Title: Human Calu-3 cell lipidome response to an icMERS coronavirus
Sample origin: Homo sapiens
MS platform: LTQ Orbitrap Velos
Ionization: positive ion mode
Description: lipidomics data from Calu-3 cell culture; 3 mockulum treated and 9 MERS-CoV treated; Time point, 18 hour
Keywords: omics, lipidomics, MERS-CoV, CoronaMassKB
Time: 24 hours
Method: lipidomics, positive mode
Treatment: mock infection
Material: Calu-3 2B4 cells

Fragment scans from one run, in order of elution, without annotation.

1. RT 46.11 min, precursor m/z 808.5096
Vs, 50-100%: m/z 808.511
S, 20-50%: m/z 370.173, 371.176, 589.342
M, 5-20%: m/z 152.006, 219.174, 241.156, 588.340, 590.346
W, 0-5%: m/z 153.010, 220.178, 242.159, 372.179

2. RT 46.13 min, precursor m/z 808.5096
Vs, 50-100%: m/z 589.396
S, 20-50%: m/z 370.187, 371.164, 588.428, 590.384
M, 5-20%: m/z 241.073, 372.181, 723.590
W, 0-5%: m/z 242.086

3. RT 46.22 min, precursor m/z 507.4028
Vs, 50-100%: m/z 489.400
M, 5-20%: m/z 433.408, 447.376, 449.901, 451.304, 471.508, 490.386, 498.891
W, 0-5%: m/z 405.281, 423.361, 448.446, 461.449, 477.358, 479.571

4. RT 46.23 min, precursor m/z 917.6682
Vs, 50-100%: m/z 469.328, 470.330, 471.333
S, 20-50%: m/z 133.982
M, 5-20%: m/z 415.414
W, 0-5%: m/z 113.118, 201.214, 307.727, 323.838, 405.062, 427.854, 437.441, 601.342

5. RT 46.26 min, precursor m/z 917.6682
Vs, 50-100%: m/z 469.339, 470.330, 471.318

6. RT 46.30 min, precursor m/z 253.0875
Vs, 50-100%: m/z 194.919, 210.936, 235.102
S, 20-50%: m/z 192.940
M, 5-20%: m/z 123.063, 196.127, 217.167, 236.134
W, 0-5%: m/z 177.026, 178.179, 194.155, 197.238, 207.133, 225.138

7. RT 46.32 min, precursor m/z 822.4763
Vs, 50-100%: m/z 604.365
S, 20-50%: m/z 459.319, 460.357, 483.468, 484.344, 623.653, 763.645, 804.829
M, 5-20%: m/z 386.237, 525.188, 586.447, 637.606, 639.641, 650.553, 681.541, 735.378, 749.623, 761.247, 762.623, 764.762, 793.636, 813.520

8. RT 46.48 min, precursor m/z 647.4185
Vs, 50-100%: m/z 535.296, 591.358, 647.421
M, 5-20%: m/z 479.233

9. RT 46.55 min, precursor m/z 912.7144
Vs, 50-100%: m/z 652.610
S, 20-50%: m/z 651.706, 827.548
M, 5-20%: m/z 370.388, 517.625, 572.449, 653.561, 726.605, 727.638, 767.569, 792.556, 793.686, 825.660, 826.640, 828.621, 853.874, 854.580, 876.681, 877.807, 885.238, 894.752, 904.084

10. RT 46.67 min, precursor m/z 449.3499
Vs, 50-100%: m/z 141.016, 142.042, 289.123, 290.146, 291.118
S, 20-50%: m/z 85.035, 99.023, 309.120
M, 5-20%: m/z 86.104, 100.050, 143.057, 148.978, 149.918, 308.150, 430.697, 431.360
W, 0-5%: m/z 307.195

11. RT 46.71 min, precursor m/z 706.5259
Vs, 50-100%: m/z 183.990
S, 20-50%: m/z 185.002
M, 5-20%: m/z 185.978
W, 0-5%: m/z 470.396

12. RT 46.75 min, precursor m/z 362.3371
Vs, 50-100%: m/z 344.334, 345.328
M, 5-20%: m/z 102.056, 137.019, 170.042, 180.854, 243.206, 245.113, 250.255, 256.136, 260.074, 261.270, 263.223, 264.327, 275.070, 294.981, 305.348, 306.111, 307.180, 313.981, 326.277, 346.269

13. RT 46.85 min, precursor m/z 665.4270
Vs, 50-100%: m/z 479.233, 535.295, 591.357, 647.419
S, 20-50%: m/z 497.239
M, 5-20%: m/z 146.981, 149.059, 184.073, 217.017, 423.173, 439.203, 441.176, 541.476, 553.302
W, 0-5%: m/z 207.130, 233.147, 273.122, 341.716, 383.141, 495.267, 598.393, 601.416

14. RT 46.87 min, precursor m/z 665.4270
Vs, 50-100%: m/z 647.513
S, 20-50%: m/z 609.394
M, 5-20%: m/z 591.437
W, 0-5%: m/z 553.417

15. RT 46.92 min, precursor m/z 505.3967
Vs, 50-100%: m/z 487.524
M, 5-20%: m/z 209.114, 239.161, 255.316, 289.319, 319.390, 417.309, 445.465, 446.193, 460.307, 461.685, 469.570, 488.578, 496.925, 497.655
W, 0-5%: m/z 151.075, 175.101, 207.107, 236.059, 434.885, 459.504, 463.506

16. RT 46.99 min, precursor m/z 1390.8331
Vs, 50-100%: m/z 726.504, 798.566, 880.674, 905.702, 1063.274, 1094.368, 1302.961, 1330.344
S, 20-50%: m/z 668.477, 816.598, 965.124, 972.611, 1023.447, 1047.877, 1090.964, 1133.810, 1197.538, 1238.496, 1265.971, 1346.976, 1372.339, 1373.376

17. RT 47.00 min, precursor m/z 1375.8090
Vs, 50-100%: m/z 1037.447, 1061.035, 1201.122, 1357.639, 1358.303
S, 20-50%: m/z 520.680, 535.686, 762.546, 793.697, 808.751, 864.673, 903.721, 1018.267, 1187.110, 1229.895, 1235.890, 1246.048, 1262.629, 1301.543, 1345.376, 1355.826
M, 5-20%: m/z 807.522

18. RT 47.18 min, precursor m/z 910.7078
Vs, 50-100%: m/z 283.177, 648.643, 650.618, 651.500, 726.672, 826.434, 851.502, 853.071, 892.875, 893.594
S, 20-50%: m/z 464.262, 577.772, 660.500, 727.811, 793.541, 802.159, 821.756, 822.708, 827.069, 850.789, 894.391, 905.843

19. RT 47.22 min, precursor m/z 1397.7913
Vs, 50-100%: m/z 1250.863, 1251.865
S, 20-50%: m/z 885.748
M, 5-20%: m/z 696.388, 1252.949

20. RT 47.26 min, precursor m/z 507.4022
Vs, 50-100%: m/z 489.442
M, 5-20%: m/z 409.412, 425.095, 433.440, 435.440, 447.450, 448.344, 449.440, 450.119, 461.533, 463.553, 471.356, 490.503
W, 0-5%: m/z 191.096, 237.080, 325.249, 377.368, 419.472, 445.509, 460.379, 476.919, 499.322

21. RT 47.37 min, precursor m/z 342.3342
Vs, 50-100%: m/z 282.314

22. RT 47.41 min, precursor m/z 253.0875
Vs, 50-100%: m/z 195.016, 210.995, 235.159
S, 20-50%: m/z 59.056, 193.089, 196.133
M, 5-20%: m/z 123.116, 137.160, 138.074, 151.089, 169.025, 175.216, 177.023, 179.151, 207.240, 236.246
W, 0-5%: m/z 95.105, 125.125, 165.150, 170.178, 197.025, 225.230

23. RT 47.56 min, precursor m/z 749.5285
Vs, 50-100%: m/z 184.073
M, 5-20%: m/z 161.859, 185.076, 232.274, 447.696, 564.516
W, 0-5%: m/z 91.085, 101.066, 102.001, 431.367, 697.413

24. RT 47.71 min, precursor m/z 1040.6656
Vs, 50-100%: m/z 1022.829
S, 20-50%: m/z 536.627
M, 5-20%: m/z 698.775, 860.674, 878.802, 930.681, 955.620, 981.048
W, 0-5%: m/z 554.635, 819.614, 900.528, 929.633, 938.910, 968.506, 979.955, 1005.539, 1021.161

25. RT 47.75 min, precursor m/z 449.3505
Vs, 50-100%: m/z 141.076, 142.089, 290.178, 291.159
S, 20-50%: m/z 85.043, 99.138, 289.173, 308.191, 309.204, 431.416
M, 5-20%: m/z 100.062, 143.062, 148.971, 149.934, 151.024, 307.256
W, 0-5%: m/z 168.044, 337.360, 389.371, 391.354, 432.384

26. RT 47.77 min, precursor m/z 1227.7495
Vs, 50-100%: m/z 1209.924
S, 20-50%: m/z 308.225, 901.099, 1018.736, 1065.461, 1142.380
M, 5-20%: m/z 327.936, 336.356, 502.394, 819.687, 822.513, 870.392, 921.493, 937.650, 1007.820, 1025.752, 1031.738, 1087.079, 1165.805, 1167.807, 1172.417, 1185.048

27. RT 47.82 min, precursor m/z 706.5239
Vs, 50-100%: m/z 184.073
S, 20-50%: m/z 185.076
M, 5-20%: m/z 186.077

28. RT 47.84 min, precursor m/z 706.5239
Vs, 50-100%: m/z 184.017
S, 20-50%: m/z 185.027
M, 5-20%: m/z 186.027
W, 0-5%: m/z 470.403, 688.558

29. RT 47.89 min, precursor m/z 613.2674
Vs, 50-100%: m/z 596.124
S, 20-50%: m/z 239.153, 327.303, 339.965
W, 0-5%: m/z 594.552

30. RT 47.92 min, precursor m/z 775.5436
Vs, 50-100%: m/z 184.073
M, 5-20%: m/z 185.076, 339.289

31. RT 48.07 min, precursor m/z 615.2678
Vs, 50-100%: m/z 598.348
S, 20-50%: m/z 239.216, 327.307, 328.305, 342.026, 597.708
M, 5-20%: m/z 240.232, 241.256, 340.065, 341.082, 596.492
W, 0-5%: m/z 329.388

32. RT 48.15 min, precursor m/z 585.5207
Vs, 50-100%: m/z 529.366
S, 20-50%: m/z 269.202
M, 5-20%: m/z 203.110, 271.153, 281.334, 287.296, 473.291, 567.450, 568.466
W, 0-5%: m/z 157.012, 171.006, 185.091, 187.060, 199.031, 213.168, 225.181, 241.144, 343.353, 511.298, 527.648, 530.498, 536.217

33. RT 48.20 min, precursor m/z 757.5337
Vs, 50-100%: m/z 184.073
S, 20-50%: m/z 185.076, 186.077
M, 5-20%: m/z 155.010, 339.288

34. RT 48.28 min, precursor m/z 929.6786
Vs, 50-100%: m/z 286.989, 469.326, 483.343
W, 0-5%: m/z 141.065, 242.888, 323.067, 459.465, 516.022, 542.129, 543.565, 723.100, 772.376, 801.669, 918.309

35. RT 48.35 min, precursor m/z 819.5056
Vs, 50-100%: m/z 819.509
M, 5-20%: m/z 463.218, 481.228
W, 0-5%: m/z 176.992, 184.073, 515.273, 537.255

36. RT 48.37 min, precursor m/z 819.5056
Vs, 50-100%: m/z 463.273
M, 5-20%: m/z 464.271, 481.314, 801.600
W, 0-5%: m/z 634.696

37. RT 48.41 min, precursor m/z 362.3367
Vs, 50-100%: m/z 344.338, 345.289
S, 20-50%: m/z 302.232, 307.240, 320.063, 326.144, 327.224
M, 5-20%: m/z 177.802, 205.107, 214.145, 220.183, 244.182, 247.126, 281.019, 299.113, 306.300, 318.186, 319.275, 321.118, 335.292, 343.374, 353.324

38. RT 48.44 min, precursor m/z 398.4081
Vs, 50-100%: m/z 299.210, 380.380
S, 20-50%: m/z 381.449
M, 5-20%: m/z 134.047, 153.159, 199.095, 322.350, 325.232, 328.382, 337.724, 339.216, 340.302, 343.189, 356.348, 363.449, 366.342, 382.335
W, 0-5%: m/z 165.216, 179.194, 183.089, 245.187, 377.387

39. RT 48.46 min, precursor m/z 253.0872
Vs, 50-100%: m/z 59.079, 194.978, 210.979, 235.117
S, 20-50%: m/z 192.948, 196.128
M, 5-20%: m/z 123.053, 133.065, 137.099, 138.086, 151.049, 157.102, 169.004, 175.019, 197.098, 217.170, 236.155
W, 0-5%: m/z 124.973, 139.130, 141.165, 176.967, 210.201

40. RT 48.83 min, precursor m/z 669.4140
Vs, 50-100%: m/z 611.593, 651.654
S, 20-50%: m/z 609.409, 650.940, 652.384
M, 5-20%: m/z 277.204, 283.236, 295.294, 311.356, 340.091, 383.283, 423.447, 438.371, 449.379, 528.519, 537.574, 545.732, 569.737, 571.565, 610.837, 613.502, 627.183

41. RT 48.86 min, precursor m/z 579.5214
Vs, 50-100%: m/z 265.246, 266.236
S, 20-50%: m/z 239.224, 240.207, 247.228, 321.293, 322.293, 504.567
M, 5-20%: m/z 123.045, 135.046, 136.047, 137.054, 149.032, 151.089, 165.129, 221.282, 222.223, 248.260, 267.219, 323.273, 505.559, 561.570

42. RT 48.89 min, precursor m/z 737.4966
Vs, 50-100%: m/z 183.944, 482.416, 483.452, 596.538, 677.472, 719.693
S, 20-50%: m/z 345.255, 481.387, 639.556, 678.553, 679.574, 718.702, 720.615
M, 5-20%: m/z 185.051, 498.677, 552.500, 587.604, 659.499, 661.645, 664.033, 700.719, 728.259

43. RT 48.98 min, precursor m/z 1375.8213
Vs, 50-100%: m/z 1229.890, 1358.329, 1359.733, 1375.834
S, 20-50%: m/z 498.519, 683.171, 694.807, 718.379, 743.848, 750.689, 814.801, 862.522, 864.620, 881.734, 889.945, 1049.945, 1217.834, 1345.048
M, 5-20%: m/z 367.281, 963.987, 1067.976, 1148.124

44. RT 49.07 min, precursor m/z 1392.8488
Vs, 50-100%: m/z 753.595, 860.671, 1104.613, 1375.456
S, 20-50%: m/z 887.695, 975.733, 999.780, 1083.288, 1095.607, 1261.884, 1332.756, 1374.634
M, 5-20%: m/z 686.327, 859.560, 865.762, 1013.998, 1203.870, 1213.759, 1263.291, 1264.770, 1330.629, 1367.411

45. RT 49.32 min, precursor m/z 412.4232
Vs, 50-100%: m/z 301.140
S, 20-50%: m/z 300.325
M, 5-20%: m/z 171.005, 189.015, 217.015, 218.018, 338.340, 394.401
W, 0-5%: m/z 227.244, 291.317, 303.127, 349.954, 404.499

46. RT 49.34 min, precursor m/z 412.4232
Vs, 50-100%: m/z 301.121, 394.342, 395.328, 412.422
S, 20-50%: m/z 300.310, 338.410
M, 5-20%: m/z 218.046, 256.224, 281.109, 285.020, 324.308, 352.275, 353.292, 354.360, 367.424, 383.427
W, 0-5%: m/z 216.999, 253.036, 298.254, 341.326, 355.018, 377.315

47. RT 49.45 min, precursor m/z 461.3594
Vs, 50-100%: m/z 141.057, 155.091, 289.109, 303.159
S, 20-50%: m/z 85.057, 99.080, 307.190, 321.205
M, 5-20%: m/z 113.062, 148.972
W, 0-5%: m/z 83.047, 301.876, 443.461

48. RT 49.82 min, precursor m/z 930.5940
Vs, 50-100%: m/z 469.356, 470.348, 483.380, 484.409
M, 5-20%: m/z 286.900, 647.978
W, 0-5%: m/z 872.752, 911.930, 912.654, 913.542

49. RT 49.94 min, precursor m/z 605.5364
Vs, 50-100%: m/z 265.228, 266.187, 267.207, 587.575
S, 20-50%: m/z 248.296, 322.257, 531.548, 549.391
M, 5-20%: m/z 135.059, 136.072, 247.263, 249.224, 321.286, 323.304, 348.361, 517.570, 530.739, 543.475, 545.529, 547.588, 569.641, 588.635

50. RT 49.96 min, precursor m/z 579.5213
Vs, 50-100%: m/z 239.239, 265.252, 266.245
S, 20-50%: m/z 240.236, 248.233, 321.307, 322.306, 323.336, 504.568, 561.586
M, 5-20%: m/z 123.011, 135.041, 137.050, 149.086, 151.102, 163.095, 165.117, 237.159, 238.267, 247.313, 267.222, 505.547

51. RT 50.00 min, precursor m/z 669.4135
Vs, 50-100%: m/z 611.347, 651.591
S, 20-50%: m/z 489.579
M, 5-20%: m/z 283.277, 295.299, 312.368, 337.237, 340.233, 356.354, 488.590, 507.579, 545.495, 582.078, 593.329, 609.694, 613.061, 650.494, 652.532
W, 0-5%: m/z 341.388, 479.391, 570.642, 626.611

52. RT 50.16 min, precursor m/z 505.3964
Vs, 50-100%: m/z 487.474
S, 20-50%: m/z 488.434
M, 5-20%: m/z 266.287, 411.422, 429.356, 445.363, 447.355, 459.525, 469.353, 470.349, 496.837, 497.454
W, 0-5%: m/z 223.136, 233.167, 237.018, 277.154, 349.394, 375.338, 419.445, 428.322, 461.425, 473.704

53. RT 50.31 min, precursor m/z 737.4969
Vs, 50-100%: m/z 184.073
M, 5-20%: m/z 185.076, 327.173, 639.437
W, 0-5%: m/z 124.999

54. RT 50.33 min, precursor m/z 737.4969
Vs, 50-100%: m/z 184.016, 639.594
S, 20-50%: m/z 679.610
M, 5-20%: m/z 184.947, 719.443
W, 0-5%: m/z 677.543

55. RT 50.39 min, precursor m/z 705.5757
Vs, 50-100%: m/z 184.073
S, 20-50%: m/z 185.076
M, 5-20%: m/z 186.077
W, 0-5%: m/z 125.000

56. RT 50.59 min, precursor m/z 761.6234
Vs, 50-100%: m/z 183.944
S, 20-50%: m/z 576.557, 703.695
M, 5-20%: m/z 184.998, 577.662, 702.416, 743.706
W, 0-5%: m/z 522.410, 523.463, 524.314, 575.647, 620.663, 621.595, 664.610, 753.127

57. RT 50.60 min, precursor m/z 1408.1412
Vs, 50-100%: m/z 703.684, 704.642, 886.719, 887.703
S, 20-50%: m/z 705.636, 888.686
W, 0-5%: m/z 717.703, 718.685

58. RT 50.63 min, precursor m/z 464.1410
Vs, 50-100%: m/z 343.014
S, 20-50%: m/z 361.025, 431.084
M, 5-20%: m/z 147.065, 149.044, 151.041, 341.017, 342.018, 359.030, 360.027
W, 0-5%: m/z 223.061, 225.043

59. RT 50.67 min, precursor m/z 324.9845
Vs, 50-100%: m/z 307.321
S, 20-50%: m/z 265.125, 289.282
M, 5-20%: m/z 209.222, 227.266, 261.223, 271.278, 279.348, 282.308, 306.317
W, 0-5%: m/z 95.046, 111.094, 125.964, 151.084, 164.955, 169.188, 237.169, 246.809, 250.235, 267.284, 268.332, 273.276

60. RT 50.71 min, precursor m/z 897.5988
Vs, 50-100%: m/z 703.671, 712.791
S, 20-50%: m/z 637.649, 799.912, 879.713
M, 5-20%: m/z 283.179, 293.091, 442.258, 525.629, 527.721, 713.651, 730.848, 753.769, 756.610, 765.697, 781.626, 821.757, 837.132, 838.254, 839.328, 862.720, 880.802

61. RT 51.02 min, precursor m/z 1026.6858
Vs, 50-100%: m/z 540.605
S, 20-50%: m/z 522.616, 702.760, 864.682
W, 0-5%: m/z 1008.962

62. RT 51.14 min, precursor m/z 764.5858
Vs, 50-100%: m/z 184.073, 667.454
M, 5-20%: m/z 185.076, 624.505
W, 0-5%: m/z 327.152, 582.428

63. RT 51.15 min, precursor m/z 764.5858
Vs, 50-100%: m/z 707.577
S, 20-50%: m/z 667.488
M, 5-20%: m/z 580.653, 624.552, 706.573
W, 0-5%: m/z 183.997, 578.677, 579.590
